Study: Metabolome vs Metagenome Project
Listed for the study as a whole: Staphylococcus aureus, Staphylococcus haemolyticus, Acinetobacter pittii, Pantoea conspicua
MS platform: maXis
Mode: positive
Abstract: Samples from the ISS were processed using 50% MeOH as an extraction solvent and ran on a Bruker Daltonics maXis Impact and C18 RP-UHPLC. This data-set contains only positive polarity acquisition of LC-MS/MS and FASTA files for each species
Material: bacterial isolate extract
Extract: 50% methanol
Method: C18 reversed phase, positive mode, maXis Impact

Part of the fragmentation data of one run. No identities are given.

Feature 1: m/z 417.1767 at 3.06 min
110.0614 [31] / 116.0597 [161] / 120.0700 [212] / 121.0732 [46] / 127.0756 [1000] / 128.0781 [66] / 129.0905 [68] / 155.0680 [680] / 156.0691 [54] / 217.1158 [78] / 245.1038 [43] / 255.0428 [231] / 256.0465 [32] / 263.1157 [47] / 274.1292 [62] / 302.1223 [75] / 371.1694 [40]

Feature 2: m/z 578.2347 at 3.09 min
86.0891 [188] / 104.0428 [248] / 110.0613 [151] / 120.0704 [216] / 129.0909 [292] / 136.0649 [412] / 146.0510 [192] / 148.0472 [315] / 159.0992 [234] / 185.1490 [349] / 187.0906 [194] / 191.0686 [449] / 201.0519 [1000] / 211.0890 [176] / 213.1411 [232] / 219.0610 [859] / 220.0626 [127] / 245.1068 [160] / 261.1215 [750] / 300.1111 [984] / 301.1135 [184] / 318.1201 [538]

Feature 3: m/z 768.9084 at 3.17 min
104.0598 [146] / 129.1114 [191] / 169.1094 [162] / 186.1360 [142] / 197.1061 [236] / 213.1741 [143] / 214.1335 [1000] / 215.1369 [116] / 218.1102 [111] / 240.1512 [145] / 245.1303 [377] / 260.1258 [198] / 276.1738 [397] / 284.2172 [163] / 330.1533 [137] / 345.1827 [217] / 374.1754 [126] / 404.2407 [115] / 473.2505 [146] / 505.2955 [237] / 636.3424 [134] / 768.9095 [117]

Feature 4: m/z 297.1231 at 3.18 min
84.0861 [264] / 120.0888 [724] / 129.1092 [268] / 130.0724 [238] / 137.1187 [279] / 140.0800 [350] / 154.0928 [296] / 161.0540 [241] / 167.0509 [856] / 170.0091 [304] / 172.0419 [265] / 176.0185 [258] / 183.0855 [1000] / 195.0491 [887] / 199.0539 [280] / 208.0769 [837] / 209.0418 [513] / 236.0746 [336] / 249.0988 [284] / 251.0772 [321] / 253.1011 [461] / 294.1035 [272]

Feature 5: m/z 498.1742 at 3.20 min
84.0711 [201] / 120.0673 [825] / 129.0874 [353] / 136.0602 [160] / 155.1008 [161] / 173.1088 [161] / 181.0775 [257] / 188.0483 [216] / 189.0602 [199] / 197.1084 [205] / 209.0702 [157] / 328.1157 [174] / 390.1288 [398] / 399.1352 [475] / 424.6534 [168] / 439.1522 [199] / 447.6537 [1000] / 448.1576 [452] / 448.6543 [165] / 467.1762 [852] / 467.6772 [490] / 498.1728 [556]

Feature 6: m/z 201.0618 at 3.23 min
91.0511 [57] / 95.0642 [63] / 103.0324 [56] / 115.0302 [330] / 117.0335 [381] / 118.0410 [133] / 125.0319 [57] / 130.0387 [536] / 131.0436 [120] / 132.0535 [1000] / 133.0551 [97] / 142.0361 [585] / 143.0417 [179] / 155.0411 [71] / 157.0446 [81] / 158.0504 [155] / 159.0586 [589] / 160.0573 [104] / 169.0272 [61] / 172.0635 [83] / 184.0568 [68] / 199.0837 [72]

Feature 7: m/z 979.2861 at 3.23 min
129.0748 [9] / 155.0504 [12] / 189.0483 [7] / 247.0597 [9] / 314.1076 [36] / 318.0670 [7] / 332.1306 [7] / 434.1118 [7] / 534.1035 [10] / 546.1779 [7] / 638.1991 [8] / 644.2091 [7] / 647.1810 [7] / 666.1884 [7] / 878.2544 [11] / 917.2942 [9] / 918.2994 [7] / 951.2413 [7] / 961.2768 [8] / 976.7509 [9] / 977.2678 [12] / 979.2877 [1000]

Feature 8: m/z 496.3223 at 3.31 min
86.1041 [301] / 110.0814 [356] / 116.0807 [340] / 120.0925 [852] / 127.0987 [281] / 129.1139 [630] / 136.0894 [366] / 143.1336 [281] / 169.1496 [297] / 171.0930 [281] / 181.1138 [345] / 183.1672 [509] / 201.1429 [254] / 209.1150 [348] / 327.6753 [337] / 399.2144 [392] / 399.7180 [363] / 438.7379 [283] / 447.7459 [1000] / 448.2507 [479] / 467.2714 [887] / 467.7708 [325]

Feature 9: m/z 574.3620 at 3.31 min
86.1033 [393] / 115.0994 [258] / 120.0914 [771] / 127.0998 [265] / 129.1143 [1000] / 130.0622 [292] / 130.0772 [255] / 155.0966 [933] / 169.1492 [553] / 171.1279 [317] / 183.1668 [427] / 185.1826 [364] / 187.1601 [255] / 189.1051 [364] / 197.1480 [423] / 201.1376 [269] / 215.1585 [279] / 226.1400 [264] / 226.1764 [475] / 283.1640 [272] / 340.1900 [280] / 493.3236 [270]

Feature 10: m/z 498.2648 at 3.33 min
86.1021 [490] / 110.0787 [328] / 120.0881 [451] / 129.1114 [1000] / 130.0601 [360] / 143.1275 [647] / 171.0891 [347] / 171.1238 [902] / 171.1637 [342] / 181.1111 [423] / 199.1585 [398] / 201.1374 [348] / 272.1410 [738] / 327.6738 [428] / 328.1667 [336] / 399.2082 [818] / 424.7319 [518] / 447.7372 [762] / 448.2364 [578] / 467.2585 [769] / 467.7587 [359] / 498.2638 [394]

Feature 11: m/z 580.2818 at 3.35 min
84.0428 [324] / 84.0783 [305] / 86.0933 [221] / 102.0517 [496] / 110.0683 [242] / 120.0775 [432] / 129.0987 [890] / 130.0470 [230] / 148.0572 [685] / 157.1292 [228] / 184.0678 [258] / 185.0533 [326] / 185.1234 [284] / 201.1168 [283] / 202.0779 [706] / 228.1264 [219] / 230.0723 [1000] / 241.0756 [746] / 259.0875 [685] / 295.1548 [279] / 343.1511 [636] / 442.2495 [220]

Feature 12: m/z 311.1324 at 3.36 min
84.0414 [166] / 84.0786 [164] / 91.0510 [288] / 103.0527 [311] / 105.0667 [144] / 107.0463 [957] / 110.0665 [165] / 113.0329 [183] / 114.0378 [245] / 119.0467 [400] / 120.0784 [1000] / 121.0631 [159] / 130.0628 [315] / 136.0710 [909] / 146.0554 [154] / 152.0683 [134] / 164.0661 [248] / 181.1003 [173] / 238.1180 [196] / 280.1599 [164] / 285.0931 [136] / 309.1227 [185]
